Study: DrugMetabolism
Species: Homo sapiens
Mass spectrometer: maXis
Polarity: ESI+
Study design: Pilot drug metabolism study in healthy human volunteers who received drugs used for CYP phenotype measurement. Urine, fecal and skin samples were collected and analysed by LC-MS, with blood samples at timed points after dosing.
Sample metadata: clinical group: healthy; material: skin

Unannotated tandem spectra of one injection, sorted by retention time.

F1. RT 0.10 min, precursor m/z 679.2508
261.110, 8;
337.103, 50;
338.079, 6;
338.107, 11;
347.009, 10;
365.137, 100;
366.143, 30;
367.143, 16;
429.129, 10;
438.951, 8;
452.927, 7;
480.394, 9;
494.440, 9;
508.523, 8;
556.329, 9;
559.006, 7;
568.984, 7;
569.112, 8

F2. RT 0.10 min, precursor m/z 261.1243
152.934, 77;
190.946, 60;
193.060, 80;
196.921, 49;
221.068, 49;
224.196, 100;
239.033, 100;
244.936, 60

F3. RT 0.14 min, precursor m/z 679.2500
337.111, 53;
338.123, 4;
365.135, 100;
366.140, 21;
366.225, 4;
393.987, 5;
413.111, 5;
438.985, 4;
445.696, 3;
488.877, 3;
519.090, 3;
539.085, 5;
556.773, 4;
572.841, 4;
598.932, 5;
601.041, 4;
622.032, 3;
626.871, 6

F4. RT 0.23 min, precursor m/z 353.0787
116.011, 8;
166.973, 11;
167.027, 8;
173.041, 23;
200.044, 9;
203.051, 100;
208.011, 12;
210.985, 14;
213.077, 10;
219.027, 25;
228.061, 9;
234.945, 15;
246.989, 18;
249.040, 10;
264.075, 19;
272.057, 13;
278.966, 12;
353.080, 17

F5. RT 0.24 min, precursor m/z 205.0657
104.103, 6;
109.025, 4;
132.033, 3;
140.105, 2;
143.014, 2;
144.017, 2;
145.051, 3;
161.040, 2;
163.988, 2;
174.084, 2;
176.031, 4;
183.023, 2;
185.035, 5;
186.114, 2;
188.086, 3;
194.042, 9;
203.051, 13;
205.065, 100

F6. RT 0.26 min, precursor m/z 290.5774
127.039, 5;
130.047, 3;
145.047, 3;
155.023, 5;
156.032, 3;
158.998, 3;
159.073, 2;
161.026, 3;
164.029, 4;
170.033, 5;
182.035, 5;
191.037, 11;
192.055, 2;
200.043, 100;
201.050, 17;
202.042, 2;
209.046, 8

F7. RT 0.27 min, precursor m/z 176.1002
75.038, 3;
85.006, 3;
100.072, 4;
101.020, 3;
111.999, 4;
116.032, 3;
126.005, 3;
129.999, 2;
130.082, 10;
130.110, 2;
131.002, 3;
133.094, 5;
140.064, 3;
156.044, 5;
159.073, 100;
160.081, 6;
165.036, 3;
176.102, 30

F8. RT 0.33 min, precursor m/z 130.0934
84.039, 100;
84.069, 4;
85.017, 3;
85.042, 4;
106.958, 3;
112.067, 6;
112.082, 18;
130.090, 18

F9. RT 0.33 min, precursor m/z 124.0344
79.051, 13;
80.044, 16;
84.952, 23;
96.044, 24;
105.029, 13;
107.018, 13;
121.031, 18;
124.035, 100

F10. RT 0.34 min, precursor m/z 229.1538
85.062, 11;
114.959, 10;
115.037, 9;
130.049, 15;
133.046, 9;
142.086, 8;
143.091, 8;
149.059, 16;
149.080, 12;
170.088, 9;
171.038, 7;
176.988, 7;
184.108, 8;
185.983, 7;
193.095, 8;
204.971, 8;
211.106, 8;
229.152, 100

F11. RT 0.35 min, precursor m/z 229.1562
105.033, 10;
125.035, 9;
130.046, 7;
132.976, 7;
134.100, 7;
142.081, 22;
148.080, 7;
149.057, 33;
156.072, 9;
158.018, 10;
161.065, 11;
163.946, 8;
181.947, 7;
192.995, 7;
201.022, 9;
211.090, 11;
217.980, 8;
229.155, 100

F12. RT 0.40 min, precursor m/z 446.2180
86.091, 6;
132.098, 100;
133.105, 15;
149.056, 15;
150.062, 6;
152.051, 5;
226.989, 6;
233.070, 5;
234.084, 8;
255.084, 6;
258.060, 6;
267.033, 8;
316.988, 7;
328.997, 6;
338.103, 8;
345.935, 11;
373.078, 6;
387.939, 6

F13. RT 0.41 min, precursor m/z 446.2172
132.099, 100;
152.059, 12;
171.000, 8;
176.114, 8;
197.047, 7;
212.988, 9;
233.072, 10;
234.084, 13;
241.034, 9;
259.076, 9;
297.207, 8;
316.991, 7;
317.038, 8;
327.016, 9;
335.103, 10;
339.137, 8;
345.176, 8;
429.041, 8

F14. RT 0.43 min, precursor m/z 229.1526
87.038, 8;
116.068, 4;
124.072, 6;
142.094, 6;
149.056, 19;
155.965, 4;
161.003, 7;
168.064, 4;
173.044, 5;
181.947, 5;
184.057, 10;
192.058, 5;
206.991, 4;
211.065, 4;
211.093, 5;
219.016, 4;
229.152, 100

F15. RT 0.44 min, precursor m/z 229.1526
110.071, 6;
130.995, 5;
137.128, 6;
149.060, 8;
156.978, 4;
163.936, 5;
166.048, 10;
168.029, 8;
181.948, 5;
184.052, 17;
186.956, 4;
190.009, 5;
195.032, 8;
197.087, 4;
204.988, 5;
211.104, 12;
215.067, 9;
229.153, 100

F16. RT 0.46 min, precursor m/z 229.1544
105.029, 9;
128.947, 5;
142.084, 10;
149.056, 21;
160.041, 6;
163.944, 13;
174.974, 5;
176.989, 5;
184.058, 9;
184.087, 5;
185.058, 5;
186.937, 7;
186.958, 6;
195.043, 5;
197.049, 5;
205.017, 5;
211.096, 16;
229.155, 100

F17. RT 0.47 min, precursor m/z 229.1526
105.024, 6;
113.050, 11;
128.944, 8;
142.080, 7;
145.928, 6;
149.057, 56;
166.033, 5;
166.054, 6;
166.089, 7;
167.974, 7;
169.117, 8;
184.039, 11;
184.062, 10;
185.065, 6;
190.032, 6;
203.056, 6;
204.967, 9;
229.156, 100

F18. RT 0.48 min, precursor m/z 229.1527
115.031, 3;
123.047, 5;
128.948, 8;
142.082, 7;
149.056, 21;
153.067, 4;
169.007, 3;
170.123, 5;
184.059, 22;
186.955, 7;
202.054, 4;
202.098, 3;
204.969, 4;
210.089, 8;
211.130, 5;
216.968, 3;
229.153, 100

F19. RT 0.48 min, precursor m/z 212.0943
89.055, 4;
105.029, 36;
106.033, 7;
126.051, 12;
135.116, 6;
144.108, 7;
149.057, 100;
150.055, 8;
150.115, 7;
163.035, 4;
164.047, 8;
172.975, 9;
184.987, 5;
193.162, 5;
212.095, 65

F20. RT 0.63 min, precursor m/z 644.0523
149.052, 80;
164.915, 57;
242.917, 69;
282.080, 74;
331.048, 100;
334.193, 89;
337.130, 80;
352.957, 46;
383.860, 51;
389.092, 46;
405.039, 89;
484.891, 54;
514.017, 69;
527.034, 66;
528.845, 57;
611.746, 83;
627.005, 66;
641.002, 60

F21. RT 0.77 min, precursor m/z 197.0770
124.025, 8;
133.021, 10;
136.931, 12;
139.040, 7;
154.962, 10;
157.030, 10;
157.997, 8;
172.950, 6;
172.993, 6;
174.013, 13;
174.978, 9;
176.970, 8;
181.088, 11;
190.052, 11;
190.948, 6;
191.110, 8;
197.077, 100

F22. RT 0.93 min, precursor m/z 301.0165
167.107, 8;
185.080, 19;
186.086, 29;
187.091, 12;
190.066, 10;
219.043, 9;
221.056, 100;
222.061, 32;
223.041, 8;
223.054, 11;
232.928, 7;
233.076, 6;
239.127, 6;
247.091, 9;
258.927, 9;
264.022, 7;
298.092, 8;
301.016, 14

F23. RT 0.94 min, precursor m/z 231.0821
105.022, 35;
105.037, 30;
134.005, 23;
149.979, 36;
188.115, 31;
192.055, 31;
192.879, 35;
197.009, 17;
205.984, 30;
212.973, 26;
215.090, 25;
231.085, 100

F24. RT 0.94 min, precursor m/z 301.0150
109.097, 3;
138.028, 3;
155.040, 4;
163.078, 3;
169.057, 4;
185.079, 4;
186.089, 30;
204.035, 5;
206.030, 8;
219.037, 5;
221.057, 100;
222.062, 18;
223.053, 7;
253.966, 5;
257.248, 4;
267.172, 3;
269.004, 6;
301.013, 10

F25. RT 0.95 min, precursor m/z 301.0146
108.063, 2;
145.079, 3;
163.075, 3;
185.082, 6;
186.089, 17;
187.075, 3;
204.027, 5;
221.056, 100;
222.060, 9;
223.054, 24;
224.061, 3;
231.055, 3;
237.212, 3;
253.031, 3;
265.102, 2;
283.026, 4;
283.156, 2;
301.014, 10

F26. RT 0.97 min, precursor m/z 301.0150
100.072, 3;
157.079, 7;
169.061, 4;
185.080, 7;
186.090, 19;
187.096, 4;
204.027, 5;
205.035, 4;
219.044, 4;
220.047, 3;
221.006, 5;
221.059, 100;
222.062, 20;
223.059, 18;
224.061, 5;
228.045, 3;
289.045, 3;
301.015, 10

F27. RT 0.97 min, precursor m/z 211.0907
93.067, 5;
105.029, 30;
106.028, 6;
107.078, 8;
109.097, 7;
113.054, 6;
123.030, 5;
137.061, 6;
149.058, 100;
150.061, 13;
169.947, 8;
187.069, 10;
195.109, 6;
211.091, 13

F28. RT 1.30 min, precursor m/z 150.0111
95.044, 15;
105.028, 100;
106.034, 21;
130.962, 42;
130.988, 21;
132.001, 18;
140.039, 37;
147.027, 27

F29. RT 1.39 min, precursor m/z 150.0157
88.010, 41;
105.032, 100;
106.045, 36;
123.076, 29;
132.001, 51

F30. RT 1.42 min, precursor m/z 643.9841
150.045, 38;
238.950, 38;
262.890, 36;
337.041, 40;
343.143, 55;
358.981, 45;
375.226, 36;
377.033, 38;
401.287, 34;
472.923, 53;
476.982, 74;
497.076, 34;
514.558, 55;
553.739, 45;
561.661, 53;
581.190, 100;
586.514, 49;
615.367, 45

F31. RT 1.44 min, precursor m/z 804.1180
145.041, 8;
181.083, 6;
183.098, 100;
184.091, 5;
365.129, 10;
370.994, 8;
420.735, 6;
488.977, 8;
548.948, 7;
592.930, 7;
625.872, 7;
633.571, 6;
643.966, 6;
644.022, 17;
653.603, 7;
669.915, 10;
681.827, 6;
685.439, 8

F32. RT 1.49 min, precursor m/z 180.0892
83.044, 5;
83.082, 6;
137.054, 7;
143.105, 17;
148.913, 8;
157.055, 5;
159.959, 5;
161.093, 3;
162.077, 14;
162.796, 6;
163.075, 8;
171.028, 6;
171.084, 100;
172.083, 6;
173.039, 5;
178.119, 3;
180.091, 79

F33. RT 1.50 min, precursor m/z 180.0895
105.024, 7;
107.082, 4;
118.044, 5;
125.092, 7;
126.091, 3;
127.048, 4;
139.049, 5;
143.105, 10;
144.063, 5;
145.965, 4;
165.084, 6;
169.007, 6;
171.083, 100;
173.966, 5;
180.088, 66

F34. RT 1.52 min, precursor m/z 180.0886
84.961, 4;
98.109, 3;
115.001, 3;
118.063, 4;
125.111, 5;
126.094, 6;
143.087, 3;
143.108, 5;
144.058, 5;
154.050, 3;
162.077, 9;
171.084, 100;
177.052, 4;
180.088, 75

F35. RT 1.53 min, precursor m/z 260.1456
85.097, 16;
116.957, 16;
124.087, 17;
125.092, 40;
143.106, 82;
155.085, 17;
170.968, 17;
171.083, 100;
180.087, 89;
183.082, 24;
199.063, 24;
205.984, 21;
207.056, 16;
225.108, 17;
228.009, 15;
231.002, 14;
243.031, 40;
258.178, 20

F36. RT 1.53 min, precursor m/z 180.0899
118.043, 4;
125.090, 8;
136.079, 4;
136.913, 3;
143.105, 10;
154.970, 3;
162.033, 8;
162.075, 4;
165.066, 4;
171.084, 100;
180.089, 73

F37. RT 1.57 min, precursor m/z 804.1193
183.096, 100;
184.104, 24;
307.099, 3;
314.949, 4;
337.121, 4;
437.927, 3;
438.971, 3;
457.554, 3;
466.947, 3;
573.324, 4;
595.924, 5;
616.044, 3;
620.325, 4;
639.161, 3;
644.016, 22;
644.878, 3;
667.036, 4;
725.129, 4

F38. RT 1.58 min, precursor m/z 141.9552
81.067, 20;
83.080, 16;
85.060, 11;
85.087, 9;
88.922, 17;
97.095, 45;
107.065, 15;
109.043, 18;
112.951, 16;
118.042, 51;
118.937, 12;
125.094, 100;
125.958, 12;
127.047, 34;
128.929, 14;
131.977, 18

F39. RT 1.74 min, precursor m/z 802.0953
181.081, 100;
182.075, 5;
183.099, 29;
233.085, 4;
266.115, 6;
353.123, 4;
443.869, 4;
497.115, 4;
541.911, 6;
547.818, 4;
559.547, 4;
567.404, 4;
602.022, 4;
608.951, 5;
626.391, 4;
644.014, 20;
676.867, 4;
696.756, 5

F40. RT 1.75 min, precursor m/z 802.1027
181.082, 100;
182.082, 16;
183.097, 20;
184.093, 4;
284.156, 5;
337.016, 4;
337.105, 13;
393.974, 6;
460.811, 4;
464.486, 4;
482.948, 4;
488.510, 5;
489.284, 5;
598.550, 4;
606.962, 4;
622.017, 5;
644.012, 14;
710.059, 4

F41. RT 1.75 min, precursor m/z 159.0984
90.943, 6;
95.076, 7;
97.057, 13;
98.981, 8;
106.977, 5;
113.092, 6;
116.972, 5;
117.933, 8;
123.079, 5;
124.998, 5;
141.087, 100;
153.953, 6;
159.097, 38

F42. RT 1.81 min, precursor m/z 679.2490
181.078, 5;
279.086, 7;
319.966, 6;
329.036, 8;
337.104, 41;
338.118, 10;
365.133, 100;
366.136, 46;
366.175, 5;
367.144, 8;
394.913, 8;
457.924, 5;
470.288, 5;
531.189, 8;
532.577, 5;
540.091, 6;
565.907, 6;
616.669, 5

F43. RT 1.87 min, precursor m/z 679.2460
315.019, 4;
337.101, 62;
338.093, 4;
339.055, 7;
365.052, 3;
365.135, 100;
366.141, 30;
367.142, 8;
405.137, 5;
406.416, 4;
529.929, 3;
576.996, 4;
590.154, 3;
600.952, 4;
633.993, 3;
638.902, 5;
673.924, 4;
677.095, 5

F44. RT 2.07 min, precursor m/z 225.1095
137.092, 5;
159.956, 5;
169.046, 7;
170.965, 6;
173.010, 6;
173.094, 5;
179.025, 5;
180.100, 8;
182.985, 6;
194.976, 6;
195.175, 8;
197.047, 5;
203.049, 9;
204.966, 8;
216.077, 7;
219.061, 6;
223.094, 10;
225.109, 100

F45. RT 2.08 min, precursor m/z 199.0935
109.100, 8;
121.059, 5;
125.095, 5;
126.061, 8;
153.127, 9;
157.052, 8;
174.973, 12;
181.088, 11;
183.095, 9;
199.093, 100

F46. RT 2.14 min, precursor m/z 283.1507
123.031, 6;
130.988, 6;
139.037, 6;
153.087, 5;
162.089, 5;
203.042, 7;
203.106, 5;
220.030, 8;
223.096, 16;
225.110, 6;
225.833, 6;
230.065, 8;
239.058, 11;
251.188, 8;
261.071, 9;
263.150, 9;
283.149, 100

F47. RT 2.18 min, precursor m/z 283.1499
89.056, 9;
146.972, 4;
153.050, 4;
161.006, 5;
161.078, 5;
203.995, 4;
213.927, 5;
223.090, 8;
238.941, 6;
244.051, 5;
245.048, 6;
259.041, 4;
261.031, 4;
265.142, 18;
274.064, 6;
277.034, 7;
281.133, 6;
283.151, 100

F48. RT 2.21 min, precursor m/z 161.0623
126.040, 22;
133.057, 6;
137.032, 11;
137.082, 6;
138.041, 12;
139.051, 11;
147.045, 6;
148.049, 8;
159.065, 5;
161.064, 100

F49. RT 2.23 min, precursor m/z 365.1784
123.033, 3;
137.056, 4;
167.076, 5;
177.064, 3;
197.094, 5;
198.110, 3;
203.029, 3;
219.130, 4;
223.091, 4;
243.108, 4;
247.111, 3;
303.174, 4;
327.051, 4;
347.170, 58;
348.175, 6;
349.101, 4;
363.154, 5;
365.177, 100

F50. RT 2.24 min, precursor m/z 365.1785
139.045, 2;
167.063, 2;
181.048, 5;
215.150, 2;
232.076, 2;
242.946, 2;
243.072, 2;
243.093, 5;
281.051, 3;
285.136, 3;
291.140, 2;
301.062, 2;
306.063, 2;
314.065, 3;
332.117, 2;
347.166, 12;
348.160, 5;
365.177, 100

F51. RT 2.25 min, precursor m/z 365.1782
132.100, 4;
163.013, 4;
172.119, 4;
177.117, 5;
188.984, 4;
189.010, 5;
203.109, 4;
205.039, 4;
235.090, 7;
243.095, 6;
251.126, 4;
279.107, 4;
337.966, 4;
339.213, 4;
345.113, 5;
347.168, 26;
348.163, 9;
365.179, 100

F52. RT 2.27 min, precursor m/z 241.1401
101.053, 8;
103.074, 8;
117.046, 7;
117.068, 6;
123.045, 7;
135.077, 8;
147.111, 8;
159.067, 6;
159.963, 8;
164.078, 6;
175.095, 6;
183.075, 6;
195.139, 7;
198.002, 7;
219.030, 11;
224.101, 6;
235.020, 6;
241.139, 100

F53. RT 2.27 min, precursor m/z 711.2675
127.036, 12;
139.039, 12;
235.095, 9;
279.099, 8;
284.143, 8;
289.071, 14;
292.087, 17;
337.102, 11;
365.138, 9;
366.143, 8;
397.145, 100;
398.147, 19;
400.157, 8;
417.062, 8;
429.106, 8;
538.286, 8;
602.371, 10;
635.596, 10

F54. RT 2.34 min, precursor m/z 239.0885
81.064, 9;
133.077, 8;
137.067, 6;
155.103, 8;
163.070, 14;
163.111, 7;
165.093, 13;
166.083, 6;
173.044, 6;
175.078, 8;
177.099, 8;
183.134, 6;
201.095, 6;
205.087, 6;
221.102, 6;
222.108, 9;
227.940, 8;
239.088, 100

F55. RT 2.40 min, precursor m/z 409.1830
209.077, 5;
229.111, 3;
250.064, 4;
251.076, 4;
261.077, 3;
267.034, 3;
268.079, 9;
269.078, 4;
288.101, 5;
298.123, 3;
304.100, 3;
311.092, 3;
324.068, 3;
326.199, 3;
349.183, 9;
361.145, 3;
407.188, 100;
409.185, 89

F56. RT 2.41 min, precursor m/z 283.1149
81.030, 6;
105.039, 8;
139.106, 5;
175.153, 5;
185.097, 5;
185.123, 6;
188.981, 6;
208.083, 9;
209.117, 10;
241.029, 6;
243.050, 8;
247.126, 10;
259.033, 7;
264.118, 8;
265.139, 26;
267.133, 5;
281.136, 49;
283.115, 100

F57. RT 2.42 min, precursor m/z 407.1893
124.031, 7;
179.023, 8;
203.028, 9;
209.079, 30;
217.081, 7;
221.077, 10;
223.095, 22;
233.075, 7;
243.054, 15;
249.114, 14;
272.145, 9;
286.075, 8;
312.053, 8;
314.056, 7;
339.088, 9;
354.109, 8;
389.098, 9;
407.189, 100

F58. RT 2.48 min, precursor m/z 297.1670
95.070, 8;
113.057, 8;
121.098, 8;
153.090, 16;
176.087, 9;
181.096, 8;
191.147, 9;
196.010, 8;
209.121, 10;
223.088, 13;
229.944, 9;
261.111, 9;
279.130, 13;
281.056, 8;
283.142, 10;
295.118, 12;
295.150, 15;
297.165, 100

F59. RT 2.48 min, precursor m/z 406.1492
122.066, 7;
124.036, 12;
149.060, 10;
167.069, 13;
233.081, 13;
249.113, 15;
250.070, 8;
268.080, 52;
307.186, 7;
313.131, 8;
320.102, 8;
343.014, 8;
347.211, 7;
365.033, 9;
372.194, 8;
374.183, 7;
388.133, 7;
406.152, 100

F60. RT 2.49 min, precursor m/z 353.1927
137.053, 13;
195.102, 9;
212.085, 8;
213.086, 10;
245.077, 11;
245.096, 10;
245.150, 12;
281.096, 8;
287.058, 9;
297.990, 8;
302.135, 11;
308.058, 14;
318.182, 12;
319.113, 8;
335.237, 8;
338.999, 8;
351.178, 28;
353.191, 100

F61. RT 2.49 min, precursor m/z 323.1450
127.100, 5;
139.079, 6;
140.039, 10;
149.101, 10;
157.059, 6;
185.110, 5;
236.115, 5;
238.059, 5;
240.132, 5;
241.067, 6;
278.069, 5;
281.131, 5;
304.227, 6;
305.073, 7;
307.137, 6;
321.130, 20;
321.177, 10;
323.146, 100

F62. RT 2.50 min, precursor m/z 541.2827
174.993, 7;
182.051, 8;
225.105, 17;
248.083, 6;
249.113, 21;
267.154, 8;
271.112, 8;
281.133, 11;
282.147, 7;
283.151, 25;
284.153, 13;
337.107, 17;
360.113, 6;
427.153, 6;
523.275, 12;
525.111, 9;
539.191, 36;
541.285, 100

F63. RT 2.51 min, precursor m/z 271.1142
105.029, 6;
137.057, 6;
149.060, 7;
156.010, 5;
164.997, 7;
184.098, 7;
207.104, 8;
209.113, 6;
211.078, 8;
215.134, 16;
222.064, 7;
228.918, 11;
237.141, 7;
247.047, 6;
249.060, 6;
269.126, 5;
269.173, 6;
271.114, 100

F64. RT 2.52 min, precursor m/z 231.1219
110.005, 39;
110.971, 36;
122.094, 41;
125.036, 46;
125.092, 61;
135.049, 34;
145.074, 43;
155.067, 66;
157.088, 100;
170.083, 75;
172.069, 45;
180.976, 46;
196.114, 38;
209.066, 48;
213.108, 55;
214.092, 64;
219.016, 36;
231.119, 80

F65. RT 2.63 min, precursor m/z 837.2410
156.008, 20;
249.114, 8;
267.122, 4;
281.138, 3;
285.021, 100;
285.140, 2;
286.024, 16;
287.017, 43;
289.017, 2;
351.188, 2;
557.257, 6;
563.229, 3;
575.204, 4

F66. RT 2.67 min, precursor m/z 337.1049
87.038, 1;
133.083, 1;
177.086, 1;
184.134, 1;
209.158, 1;
221.110, 1;
222.074, 1;
225.113, 1;
243.170, 2;
262.126, 1;
275.169, 1;
293.144, 1;
294.062, 1;
295.112, 1;
303.157, 1;
306.084, 1;
335.148, 3;
337.105, 100

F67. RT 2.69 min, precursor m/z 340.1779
151.082, 3;
157.123, 2;
160.037, 3;
163.072, 10;
175.081, 2;
181.047, 6;
211.090, 2;
232.115, 3;
263.124, 3;
313.215, 2;
317.164, 3;
321.174, 6;
322.168, 3;
329.127, 3;
337.167, 4;
338.110, 42;
338.175, 3;
340.179, 100

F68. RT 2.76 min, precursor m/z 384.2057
89.054, 6;
122.058, 2;
167.088, 2;
193.077, 2;
207.094, 3;
207.131, 3;
217.110, 2;
223.137, 2;
225.095, 2;
263.061, 2;
267.134, 2;
269.131, 2;
281.163, 2;
297.047, 2;
381.679, 3;
381.698, 3;
382.195, 4;
384.205, 100

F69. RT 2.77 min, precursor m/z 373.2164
89.055, 4;
95.084, 4;
109.096, 12;
119.080, 3;
133.085, 3;
133.095, 4;
135.112, 25;
137.091, 8;
144.072, 3;
149.057, 3;
149.129, 5;
151.147, 9;
165.161, 5;
175.144, 15;
193.156, 39;
210.116, 5;
211.168, 100;
212.173, 10

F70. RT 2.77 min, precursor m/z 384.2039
105.067, 6;
123.075, 7;
125.048, 4;
133.086, 11;
163.073, 4;
183.142, 4;
233.075, 5;
268.100, 8;
299.119, 4;
304.175, 4;
325.167, 8;
331.192, 6;
365.185, 5;
370.304, 4;
381.699, 10;
382.187, 14;
382.228, 8;
384.206, 100

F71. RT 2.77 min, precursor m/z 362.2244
89.054, 25;
124.080, 32;
133.082, 100;
134.091, 26;
155.106, 27;
163.073, 62;
175.126, 29;
177.114, 45;
192.077, 22;
197.119, 28;
224.122, 24;
249.162, 23;
263.118, 44;
318.196, 41;
343.173, 31;
347.152, 24;
355.192, 24;
360.242, 23

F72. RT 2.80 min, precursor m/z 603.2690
227.057, 5;
245.070, 12;
263.080, 13;
415.165, 100;
416.168, 22;
417.173, 4;
433.176, 6

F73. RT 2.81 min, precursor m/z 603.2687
227.058, 6;
245.069, 7;
246.073, 2;
263.079, 14;
264.085, 3;
291.120, 10;
337.104, 5;
415.164, 100;
416.169, 15;
417.171, 3;
433.175, 4

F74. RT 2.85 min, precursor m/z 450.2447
89.054, 2;
144.073, 1;
177.106, 3;
193.082, 2;
210.113, 1;
232.125, 3;
263.129, 2;
280.094, 1;
298.170, 2;
325.137, 1;
328.113, 2;
395.116, 2;
433.189, 2;
439.757, 3;
447.232, 4;
447.739, 8;
448.203, 2;
450.244, 100
